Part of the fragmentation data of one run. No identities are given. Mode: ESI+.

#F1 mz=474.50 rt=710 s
mass	relative abundance
73.0470	16
112.8938	16
114.8930	10
147.0649	34
149.0492	13
207.0336	26
221.0858	36
260.7583	14
262.7535	12
264.7574	12
281.0521	21
295.1073	17
296.1029	11
324.9816	16
341.0190	92
342.0206	23
343.0182	32
369.1241	48
370.1196	13
429.0915	82
430.0928	33
431.0844	15
432.0922	15
445.1251	100
446.1253	35
447.1197	40
453.2088	24
454.2281	17
459.1761	14
459.2721	17
462.1423	16
463.1649	10
466.1961	16
467.1843	16
469.2235	10
470.2773	16

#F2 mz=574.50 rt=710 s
mass	relative abundance
112.8937	53
133.0849	32
221.0848	46
222.0860	19
262.7554	26
264.7585	17
295.1053	18
296.1031	21
317.1066	20
327.1915	22
334.6993	30
338.6831	34
543.2991	28
547.3457	32
551.2170	50
551.3078	18
551.3690	50
552.2533	21
552.3197	35
553.2538	34
553.3330	39
555.2734	28
555.3519	21
556.3121	100
557.3040	38
560.3610	36
561.2565	52
564.3714	59
565.2947	61
567.2450	25
567.3228	29
567.4102	18
569.2838	40
570.2396	18

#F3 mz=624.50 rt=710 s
mass	relative abundance
112.8951	5
133.0887	4
221.0847	24
222.0878	9
223.0809	7
260.7624	7
262.7555	8
266.9981	12
268.0012	6
281.0488	18
295.1013	5
336.6903	7
355.0702	80
356.0727	22
357.0728	24
358.0623	6
371.1011	5
372.1044	4
388.2720	11
400.9910	7
415.0410	5
603.2770	7
604.3423	14
605.2827	4
606.3120	8
608.3053	6
610.1854	100
610.3324	8
610.9176	4
611.1852	68
612.1780	45
613.1851	30
613.3073	8
614.1775	6
614.3242	8
615.1948	5

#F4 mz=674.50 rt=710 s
mass	relative abundance
221.0895	24
336.6947	25
341.0193	34
355.0737	39
356.0760	25
399.1230	18
418.6753	19
429.0883	100
430.0909	44
431.0954	33
508.5485	19
650.3506	29
651.3089	32
653.2982	37
654.4268	38
655.3303	56
656.2834	35
656.4531	20
657.2998	26
657.3532	53
658.3393	47
659.2713	34
660.4188	47
661.2970	25
662.3265	23
663.4135	59
664.4233	21
665.2599	21
667.3364	77
668.3079	37
669.3359	30
670.3116	19
670.3716	24
671.3855	49

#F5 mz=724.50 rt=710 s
mass	relative abundance
262.7607	12
334.6975	12
336.6904	13
459.1824	15
486.5710	13
566.5427	12
611.2806	12
702.3937	39
703.3785	13
704.3752	16
704.4194	18
705.1182	18
706.3506	16
707.1779	20
707.4182	13
708.4403	31
709.3772	16
710.3574	18
711.3508	100
712.3755	37
713.3800	39
714.3405	20
714.4211	37
715.3577	37
717.3661	14
717.4286	39
718.4285	28
718.4669	13
720.4000	25
721.3152	28
722.2802	18
722.3865	29

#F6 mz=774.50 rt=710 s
mass	relative abundance
112.8948	10
260.7569	13
281.0461	21
338.6914	10
341.0180	9
470.5690	13
503.1125	27
505.0830	8
750.3461	14
751.4639	28
753.4640	12
755.3718	64
756.3898	29
757.3586	14
758.2139	100
758.2369	23
758.3832	27
759.2277	47
759.3414	18
760.2228	48
761.2134	18
761.4641	28
762.2354	18
762.3867	24
762.6094	12
765.3748	16
771.3087	22
772.2842	10
772.4021	23

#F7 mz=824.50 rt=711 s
mass	relative abundance
112.8947	26
114.8930	15
355.0641	20
429.0910	19
497.7021	21
524.5233	16
629.6008	15
636.4189	36
654.3979	23
662.4428	15
688.3427	18
800.4348	32
801.4153	93
802.4054	15
802.4920	25
802.9095	15
804.4417	17
805.3252	47
806.4398	22
806.5045	30
807.3898	15
808.4161	33
809.3467	15
813.4062	20
813.4570	23
813.7817	20
816.3984	23
819.4509	27
821.3774	25
822.4913	100

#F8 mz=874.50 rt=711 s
mass	relative abundance
112.8935	31
544.5151	34
558.4949	100
562.4825	35
590.5709	44
599.5079	31
620.4427	50
622.4195	52
634.4401	42
638.4554	48
653.4445	48
666.4897	46
668.5209	33
671.4478	43
694.3786	39
698.5775	33
708.3752	39
758.5276	35
781.4283	47
851.3962	43
854.4630	46
855.3436	37
855.4642	46
856.4559	31
856.5941	80
857.2781	37
857.4224	71
858.4433	46
859.3929	31
859.4743	37
860.4293	43
862.4913	46
865.4149	31
867.5387	37
868.5184	37
871.5309	37

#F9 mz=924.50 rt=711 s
mass	relative abundance
112.8961	23
490.5901	21
618.4581	21
634.4098	20
636.4063	23
674.4263	34
687.4188	22
692.3925	37
694.3684	43
706.3597	26
708.3459	29
710.3619	46
712.3600	35
719.4119	23
763.3323	21
766.2997	39
772.3089	42
784.2483	41
818.3850	21
830.2655	28
885.3712	25
901.4750	29
903.3964	34
905.4656	23
906.2491	62
907.2792	47
908.2427	32
908.4701	37
910.8110	26
915.3901	32
918.3708	32
919.3881	39
920.3748	36
921.4421	26
922.0128	100
922.5239	24

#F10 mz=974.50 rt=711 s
mass	relative abundance
112.8947	38
558.4799	51
562.4758	26
634.4045	24
674.3896	41
694.3770	33
786.3115	31
846.2445	55
856.2072	46
858.2161	100
860.2357	49
862.1989	86
918.1560	60
920.1785	70
923.4752	43
936.1446	29
938.1346	43
943.4788	44
952.1572	24
952.2357	24
955.4022	39
956.2100	29
957.5949	34
960.0020	39
960.2092	34
962.0490	34
962.4474	24
962.5493	39
963.3899	24
963.4995	24
964.1703	44
965.1591	32
965.4760	30
968.3727	27
970.0995	25
972.6041	27

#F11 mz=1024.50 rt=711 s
mass	relative abundance
112.8944	25
334.6857	28
470.5617	22
708.3309	32
710.3613	43
984.5456	21
1002.1183	54
1003.0696	30
1003.4315	63
1003.5584	21
1004.0909	65
1005.1876	22
1005.4418	38
1006.5045	54
1006.6990	48
1007.9208	22
1008.0905	100
1009.4573	22
1009.5686	49
1010.0493	38
1010.0903	27
1010.5230	38
1012.0921	92
1014.0978	65
1014.6170	43
1014.8915	22
1017.4846	27
1018.0343	22
1018.5210	22
1019.1611	27
1019.7203	49
1020.0450	22
1020.6134	22
1021.2181	22
1021.5284	71
1022.2473	22

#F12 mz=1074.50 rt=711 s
mass	relative abundance
112.8954	28
114.8931	22
694.3918	19
708.3405	19
828.2645	26
912.1542	22
1008.0526	37
1012.0817	29
1036.5931	23
1042.9413	23
1051.5360	53
1052.3213	23
1053.5403	100
1056.2957	27
1056.4540	23
1057.5193	24
1058.5488	33
1059.5591	36
1059.8802	18
1060.0551	18
1060.1423	24
1060.2389	18
1061.1221	18
1063.6307	24
1064.6996	24
1064.8148	18
1065.1237	29
1065.5892	18
1066.5662	83
1067.1771	27
1067.5217	59
1069.4838	18
1070.6433	41
1070.8118	18

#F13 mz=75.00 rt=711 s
mass	relative abundance
51.0219	7
53.0024	8
54.0009	5
55.0546	2
56.0465	3
58.0268	3
58.0633	2
59.0493	100
60.0442	7
60.0817	15
61.0314	13
65.0357	3
66.0436	2
67.0528	3
69.0448	39
70.0646	12
71.0686	2
72.0438	5
72.0794	7

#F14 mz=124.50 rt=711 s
mass	relative abundance
53.0366	5
55.0530	11
57.0343	6
58.0650	72
59.0496	29
59.0718	26
65.0389	26
67.0530	11
69.0700	5
70.0635	4
72.0823	11
73.0657	30
77.0391	11
79.0544	11
80.0509	10
81.0692	4
83.0503	5
91.0535	14
92.0431	6
93.0570	11
105.0704	6
106.0671	9
107.0733	7
108.0813	13
109.0101	5
109.0715	5
114.0939	14
115.0521	5
117.0519	6
117.0724	5
118.0880	100
119.0848	15
120.0820	14
121.0316	22
121.0901	10
122.0984	19

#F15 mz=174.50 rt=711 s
mass	relative abundance
55.0550	16
59.0497	17
73.0644	31
77.0394	11
84.9607	14
93.0713	20
96.9518	24
107.0505	12
107.0800	13
112.8962	10
114.8951	11
114.9626	85
120.0814	11
121.0338	11
128.0642	10
130.0685	11
133.0711	17
135.0443	27
135.1143	24
142.9934	100
143.0854	15
149.0235	53
149.1194	16
150.0265	12
150.1281	14
151.1109	14
158.1546	22
159.0892	16
162.1115	11
163.0400	18
163.1249	14
164.0417	16
164.1487	16
170.0992	15
171.0267	22
172.0976	10

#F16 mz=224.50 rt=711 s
mass	relative abundance
69.0693	17
73.0640	17
77.0379	14
89.0608	10
91.0545	15
93.0688	26
111.1158	18
119.0518	10
123.1145	11
129.0675	14
133.0984	12
142.9895	11
143.9920	12
145.0990	19
149.0231	100
150.0294	11
155.0715	9
158.0265	10
159.0638	22
165.0527	39
171.0966	11
177.0572	18
181.0849	11
183.1006	11
203.0619	13
204.1407	13
205.1571	97
206.1600	14
207.1630	23
211.1349	10
213.1716	11
217.1095	30
217.1876	10
219.1765	23
220.1819	38
222.1126	18

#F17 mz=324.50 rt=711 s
mass	relative abundance
98.9831	38
111.1170	66
112.8957	73
114.8921	61
133.0958	53
145.1047	27
153.0692	29
171.0875	28
175.1446	23
183.0991	36
195.0988	22
197.9293	29
199.1669	53
203.0686	25
229.1038	24
265.1283	35
283.0903	24
286.1472	23
291.1966	47
299.1858	31
301.1921	32
302.2840	39
305.0912	48
305.2105	25
307.2345	29
308.1618	31
311.1602	56
311.2059	24
313.2844	24
314.1323	25
315.1592	73
316.1774	38
317.1120	100
318.1189	35
319.1164	25
321.1321	27

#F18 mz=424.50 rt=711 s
mass	relative abundance
112.8965	100
114.8931	52
147.0694	45
149.0252	89
185.1167	73
207.0352	50
221.0849	44
235.1329	38
239.1511	45
256.1815	41
260.7643	42
262.7605	50
295.1068	39
297.0888	55
315.2622	47
328.2131	54
341.0183	55
379.1024	60
402.3683	42
403.3158	50
405.2101	52
405.3268	45
407.1615	37
409.1872	75
410.1901	87
410.2871	50
411.1276	38
413.2656	37
415.1681	42
415.2563	42
417.1920	59
417.2188	46
419.1658	55
420.3281	40
421.1270	40
421.2309	38

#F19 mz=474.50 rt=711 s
mass	relative abundance
112.8949	17
114.8949	12
147.0662	39
149.0472	10
207.0328	23
221.0833	31
223.0683	12
262.7605	10
281.0493	17
295.1058	28
336.6934	11
338.6880	10
340.6894	10
341.0191	86
342.0179	47
343.0130	23
369.1230	24
370.1208	15
429.0899	65
430.0911	31
431.0829	22
445.1166	100
446.1199	35
447.1176	40
448.1138	11
451.2059	14
452.1793	14
453.2255	21
453.3316	12
459.1754	15
459.2755	11
462.1624	13
463.2300	13
464.1474	9
465.1564	10
471.2347	12

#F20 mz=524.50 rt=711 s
mass	relative abundance
112.8942	8
133.0854	7
147.0656	11
149.0456	8
221.0847	16
223.0621	7
281.0516	100
282.0502	27
283.0440	17
295.1004	11
298.0778	6
299.0633	12
326.9665	12
341.0194	11
369.1352	5
415.0381	20
416.0286	11
417.0386	6
469.2691	5
501.2836	10
503.1073	38
503.2919	8
504.1059	27
504.3069	7
505.1125	16
505.2886	9
507.2348	8
507.3175	11
509.2323	5
512.2589	5
514.2014	5
515.1565	7
519.1376	26
520.1360	18
520.2981	10
521.1440	19

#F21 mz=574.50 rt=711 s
mass	relative abundance
112.8966	58
133.0850	37
209.0244	29
221.0848	56
260.7654	40
295.1008	31
317.1147	37
336.6926	46
355.2533	34
371.1256	42
488.5536	31
534.2937	35
542.3218	33
551.2479	54
551.3066	30
553.2889	37
554.3358	37
555.2522	69
555.3414	50
557.3158	47
557.7903	43
558.3490	38
559.3381	38
561.2391	52
562.3013	47
564.3594	41
565.3289	52
567.2705	38
569.3006	100
570.2198	33
570.2841	38
571.2797	45
572.3212	79

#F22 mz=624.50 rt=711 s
mass	relative abundance
112.8964	8
133.0878	5
147.0672	5
221.0847	22
222.0872	5
262.7594	8
267.0019	12
281.0517	14
295.1022	7
336.6917	6
338.6899	4
355.0704	69
356.0713	24
357.0683	11
388.2751	11
400.9821	8
415.0397	7
600.2928	5
601.3909	5
602.4001	9
603.3362	5
606.3080	5
606.3523	5
607.3351	8
608.3723	7
610.1826	100
610.4225	4
611.1860	67
612.1854	45
612.3029	5
613.1801	20
613.3232	12
614.1859	12
617.3083	5
619.4016	6
620.3398	5

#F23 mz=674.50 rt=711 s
mass	relative abundance
112.8958	26
212.8477	20
221.0864	37
295.1089	18
334.6980	23
341.0157	84
342.0148	26
355.0725	54
415.2557	18
429.0951	100
431.0875	47
486.5557	30
643.3389	19
647.4003	23
652.3903	19
654.3614	27
655.3703	34
657.3441	46
658.3342	31
660.3763	19
662.3698	19
663.4211	27
664.4036	35
667.3319	64
668.3295	35
669.3293	29
670.3727	35
671.3427	39
671.4409	35

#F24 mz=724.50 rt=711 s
mass	relative abundance
133.0872	24
260.7609	23
336.6908	42
338.6939	19
370.6701	18
486.5423	22
674.3998	20
693.3447	22
700.3470	21
701.3594	50
701.4186	38
701.8627	24
702.3635	21
703.3322	59
704.3421	33
705.3555	33
706.1338	26
708.4399	35
709.2339	21
711.3529	100
712.3698	79
713.3584	52
714.3425	35
714.4172	49
715.3517	35
717.3195	21
717.3976	72
718.4186	24
719.4373	21
720.3681	26
721.3854	33
722.4581	28

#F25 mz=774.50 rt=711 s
mass	relative abundance
112.8940	16
133.0816	11
221.0812	11
281.0500	20
431.1024	15
488.5589	15
503.0969	22
504.1224	19
638.4194	12
751.3798	15
754.3583	17
755.2936	12
755.3721	100
756.3918	47
757.3616	21
757.4065	35
758.2149	57
758.3481	11
759.2078	41
759.4855	17
760.2127	47
761.2106	23
761.3846	14
762.3940	12
763.4083	29
764.4165	18
765.3627	22
766.4080	17
768.3996	12
768.4738	14
769.4427	12
770.3477	18
770.4653	14
771.3187	10

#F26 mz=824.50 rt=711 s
mass	relative abundance
112.8977	23
336.6949	23
355.0727	25
369.1190	20
504.6542	24
599.7012	21
603.7025	21
624.6491	22
676.3859	23
690.3929	32
801.4378	80
802.4755	100
803.3955	30
804.4265	70
805.4866	35
807.4443	40
808.4117	25
809.3114	25
810.2961	50
810.4310	25
812.3758	25
812.5310	38
814.4260	50
815.4549	63
817.4314	38
819.3868	38
820.4140	55
820.4464	25
822.5107	25
824.5047	25

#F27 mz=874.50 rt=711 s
mass	relative abundance
112.8951	43
260.7625	32
484.5616	50
486.5523	95
520.5356	43
544.5101	29
558.5027	78
560.4816	54
562.4860	54
564.4869	30
616.4507	66
618.4601	62
645.5499	61
647.5718	32
660.3939	32
680.3765	40
694.3972	33
706.3439	47
712.3489	34
721.5031	31
776.4379	42
852.4850	51
855.4001	29
856.4885	44
858.4030	44
859.4504	30
861.4682	85
863.9775	29
866.4320	100
866.5421	63
867.4182	30
867.5396	30
868.3867	44
868.5115	74
869.2410	30
871.9828	37

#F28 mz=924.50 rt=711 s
mass	relative abundance
112.8970	24
560.4888	32
634.4158	39
636.4155	31
638.4134	22
687.4200	29
689.4299	28
690.4050	39
692.3773	33
706.3448	21
708.3777	36
710.3497	41
712.3654	38
714.3545	33
764.3060	55
772.3349	27
784.2861	21
790.3148	31
835.2734	22
851.3752	22
857.3567	27
903.4673	45
906.2567	21
907.2433	37
907.5062	22
908.2795	45
910.3991	45
911.3730	24
915.4453	49
916.1248	34
917.4332	21
919.3936	38
921.4936	36
921.5580	22
922.0292	100
922.4750	67

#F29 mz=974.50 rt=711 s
mass	relative abundance
112.8939	45
264.7545	29
472.5680	28
560.4888	29
562.4755	36
692.3992	45
696.3614	40
708.3487	35
710.3450	59
712.3527	48
716.3482	53
768.2989	100
782.2849	31
846.2279	29
848.2792	46
856.2034	47
858.2206	53
860.2155	79
862.2303	59
914.1643	36
918.1572	48
920.1559	40
932.1323	73
936.1442	30
957.4883	46
958.4774	47
959.4396	43
963.4508	31
963.5424	37
965.4708	96
965.5679	28
965.9423	31
966.4867	31
966.5569	43
967.4543	37
969.4658	75

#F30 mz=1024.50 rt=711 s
mass	relative abundance
112.8961	22
560.4865	25
562.4730	39
638.4045	40
706.3453	51
708.3573	23
710.3257	23
712.3405	33
928.1844	53
932.1668	48
999.4194	28
1002.1190	28
1002.4219	28
1004.1072	58
1004.4883	78
1005.5275	42
1006.0829	100
1007.4989	28
1008.0624	67
1008.5291	39
1009.4918	72
1010.0467	39
1010.1146	33
1010.4842	25
1010.7919	28
1011.5897	33
1012.0251	39
1012.0527	25
1016.4663	28
1017.9572	33
1020.5778	39
1021.5065	28
1022.5901	39
1024.5013	33

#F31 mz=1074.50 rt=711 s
mass	relative abundance
112.8955	22
114.8921	28
668.3831	26
692.3982	52
706.3965	23
846.2983	38
930.1302	27
988.1188	31
996.0826	28
1016.1151	35
1031.5426	28
1042.6764	28
1051.6520	64
1051.9727	35
1052.1193	28
1053.5032	54
1054.4659	35
1054.5642	28
1055.5446	97
1056.2697	43
1056.4415	28
1056.5792	64
1057.5500	28
1058.4963	28
1059.5883	100
1059.8430	43
1061.5471	43
1062.6331	28
1064.1555	28
1065.5576	57
1066.1082	71
1068.0612	57
1069.2893	57
1070.3470	29
1071.6531	29
1072.6444	43

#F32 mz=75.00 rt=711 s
mass	relative abundance
50.0142	1
51.0218	6
53.0014	13
53.0380	14
55.0535	2
56.0478	3
58.0655	6
59.0492	100
60.0510	12
60.0810	7
61.0277	10
65.0372	5
68.0479	5
68.9917	3
69.0438	34
70.0643	5
71.0460	1
72.0434	8
72.0800	8
73.0442	2
73.0632	8

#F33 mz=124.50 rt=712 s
mass	relative abundance
55.0535	9
58.0662	58
59.0497	22
59.0733	15
60.0478	6
65.0395	17
67.0557	5
69.0709	7
70.0666	5
72.0823	14
73.0644	25
77.0402	6
79.0554	11
81.0703	7
83.0525	5
91.0538	7
92.0509	7
93.0586	12
94.0688	6
96.9506	10
103.9556	5
106.0653	5
107.0757	10
108.0797	13
109.0779	4
109.1034	6
114.0921	10
115.0556	9
117.0831	8
118.0878	100
119.0366	6
119.0919	7
120.0777	4
121.0307	13
121.1008	6
122.0964	11

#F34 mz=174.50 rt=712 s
mass	relative abundance
67.0547	9
69.0695	11
73.0652	24
81.0703	14
84.9599	16
91.0531	12
93.0705	15
96.9507	17
105.0693	17
107.0842	12
114.9617	75
117.0694	15
120.0789	11
121.0265	11
129.0686	12
133.0659	14
135.0439	39
135.1053	13
142.9931	100
149.0244	57
149.1184	11
150.0284	9
152.0683	8
152.1469	9
153.1334	9
156.0835	11
158.0983	10
159.0841	8
163.0403	13
163.1246	17
167.0824	9
169.1172	9
170.0946	13
171.0261	25
171.1161	8
171.1392	9

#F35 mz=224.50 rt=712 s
mass	relative abundance
69.0689	19
73.0644	19
77.0375	17
91.0520	14
93.0684	27
111.1166	13
119.0854	15
121.0279	11
121.0637	14
121.0988	16
131.0888	21
142.9932	13
144.9946	13
145.1070	18
149.0223	100
150.0235	11
155.0759	19
159.0631	35
165.0547	30
173.0814	17
177.0535	30
177.1268	15
199.1680	15
203.1392	18
205.1572	78
206.1615	22
207.1696	18
211.1738	14
214.0914	15
215.1551	15
217.1062	29
217.1813	12
219.1717	27
220.1832	17
221.1841	12
222.1151	15

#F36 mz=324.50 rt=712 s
mass	relative abundance
59.0514	23
111.1183	39
112.8968	75
114.8946	38
169.1036	34
174.9927	34
177.1116	23
195.1164	26
197.9316	30
199.1708	35
212.1395	22
219.1775	30
235.1877	28
265.1324	28
273.1801	41
277.2311	23
285.2103	34
289.2373	24
295.2197	24
305.0790	38
305.2634	22
307.2411	24
308.2532	46
310.0780	21
310.1911	22
311.1325	31
311.2355	27
313.1599	35
313.2094	21
315.2898	25
316.1815	39
316.2959	30
317.1156	100
318.1114	33
321.1290	42
321.2666	29

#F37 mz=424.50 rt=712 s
mass	relative abundance
112.8960	70
133.0851	41
147.0686	31
149.0245	67
167.0437	26
169.0914	37
171.1362	32
185.1170	57
207.0302	41
221.0831	67
227.1912	44
259.1565	25
262.7540	25
275.1690	28
281.0480	28
295.1087	52
315.0566	24
341.0161	57
349.1875	26
370.2836	27
401.1401	40
403.1233	28
405.2267	50
406.2644	25
407.1588	28
407.3372	31
409.1851	100
409.2823	25
411.1767	27
411.2237	25
412.1438	31
415.1344	42
415.2413	28
415.2754	27
417.1926	25
421.1778	33

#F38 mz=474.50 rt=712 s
mass	relative abundance
73.0463	10
112.8941	16
114.8928	11
147.0636	29
149.0431	11
207.0296	22
221.0849	37
281.0516	15
295.0996	21
297.0998	11
324.9871	16
336.6875	10
338.6878	15
341.0172	100
342.0204	29
343.0116	23
344.0120	9
359.0332	11
369.1211	31
429.0857	69
430.0887	30
431.0826	25
445.1179	99
446.1176	44
447.1240	33
447.1806	11
448.1241	13
453.2120	14
454.2359	10
457.2693	11
459.1754	16
462.1429	23
464.1580	10
465.1870	10
468.2099	9
471.2650	10

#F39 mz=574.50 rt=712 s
mass	relative abundance
112.8966	43
133.0867	37
221.0858	34
260.7625	33
262.7571	70
336.6907	39
370.1176	41
466.2117	30
484.5606	35
541.3168	49
545.3120	35
553.2466	69
553.3234	36
554.2850	62
555.2469	93
557.2225	59
557.2958	47
559.2519	38
559.3253	43
559.4579	55
560.1667	43
561.2702	47
561.3832	41
562.2567	45
564.3428	34
565.3097	100
566.3055	36
567.2560	74
567.3265	55
568.2824	74
569.2886	75
570.3242	72
571.3011	43

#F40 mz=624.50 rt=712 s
mass	relative abundance
112.8949	6
147.0664	6
221.0861	19
260.7624	5
267.0022	10
281.0540	21
282.0576	6
295.1039	7
334.6956	8
336.6901	9
338.6877	8
340.6843	6
355.0735	55
356.0717	28
357.0706	11
388.2700	6
400.9861	10
601.3049	10
601.5010	6
602.3804	9
605.2963	8
606.3135	12
607.2853	11
607.3553	7
609.2769	7
610.1849	100
611.1825	71
611.8461	7
612.1816	55
613.1830	22
613.3282	9
614.1848	12
615.2043	6
619.3939	6
620.3615	7
622.3801	12

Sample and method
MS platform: TripleTOF 5600+
Run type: blank
Method: SWATH positive mode
Data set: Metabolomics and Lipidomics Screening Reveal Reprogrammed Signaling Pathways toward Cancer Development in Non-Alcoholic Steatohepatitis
